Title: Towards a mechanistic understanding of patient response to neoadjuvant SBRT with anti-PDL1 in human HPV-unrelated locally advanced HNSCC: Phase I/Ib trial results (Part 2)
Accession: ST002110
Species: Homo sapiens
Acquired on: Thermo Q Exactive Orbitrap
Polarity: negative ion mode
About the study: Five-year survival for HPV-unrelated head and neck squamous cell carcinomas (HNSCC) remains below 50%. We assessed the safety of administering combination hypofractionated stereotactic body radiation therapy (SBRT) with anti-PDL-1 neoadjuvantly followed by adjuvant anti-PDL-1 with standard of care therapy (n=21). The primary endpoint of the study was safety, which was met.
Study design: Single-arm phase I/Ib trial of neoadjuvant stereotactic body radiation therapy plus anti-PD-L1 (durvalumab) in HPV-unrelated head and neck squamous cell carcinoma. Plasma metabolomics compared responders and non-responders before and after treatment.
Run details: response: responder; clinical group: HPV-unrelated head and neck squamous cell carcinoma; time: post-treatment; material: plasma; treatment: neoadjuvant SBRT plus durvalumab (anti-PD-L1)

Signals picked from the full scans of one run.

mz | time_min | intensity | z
131.035 | 4.81 | 1.4e4 | -
154.935 | 4.81 | 5.1e3 | -
110.969 | 4.81 | 4.7e3 | -
138.018 | 4.82 | 9.1e3 | -
178.962 | 4.82 | 4.8e3 | -
129.037 | 4.82 | 4.3e3 | -
348.998 | 4.83 | 4.4e3 | -
159.939 | 4.83 | 3.6e3 | -
111.038 | 4.84 | 5.7e3 | -
161.937 | 4.85 | 3.6e3 | -
130.086 | 4.86 | 5.4e3 | -
148.039 | 4.86 | 5.3e3 | -
182.988 | 4.86 | 4.7e3 | -
121.014 | 4.86 | 4.5e3 | -
118.028 | 4.86 | 4.4e3 | -
142.995 | 4.87 | 4.9e3 | -
220.959 | 4.87 | 4.5e3 | -
124.002 | 4.87 | 4.3e3 | -
149.936 | 4.87 | 4.1e3 | -
110.974 | 4.87 | 4.9e3 | -
154.927 | 4.87 | 3.6e3 | -
106.016 | 4.91 | 4.9e3 | -
186.077 | 4.91 | 4.0e3 | -
221.067 | 4.91 | 4.0e3 | -
118.941 | 4.92 | 3.8e3 | -
90.932 | 4.92 | 4.3e3 | -
83.995 | 4.93 | 5.6e3 | -
108.008 | 4.93 | 4.2e3 | -
152.885 | 4.94 | 6.4e3 | -
106.003 | 4.94 | 6.1e3 | -
110.974 | 4.94 | 5.5e3 | -
204.903 | 4.94 | 5.3e3 | -
158.089 | 4.94 | 4.2e3 | -
158.081 | 4.94 | 3.7e3 | -
131.035 | 4.95 | 1.4e4 | -
123.044 | 4.95 | 5.2e3 | -
150.055 | 4.95 | 3.7e3 | -
183.066 | 4.96 | 4.2e3 | -
162.018 | 4.97 | 4.4e3 | -
143.006 | 4.98 | 5.4e3 | -
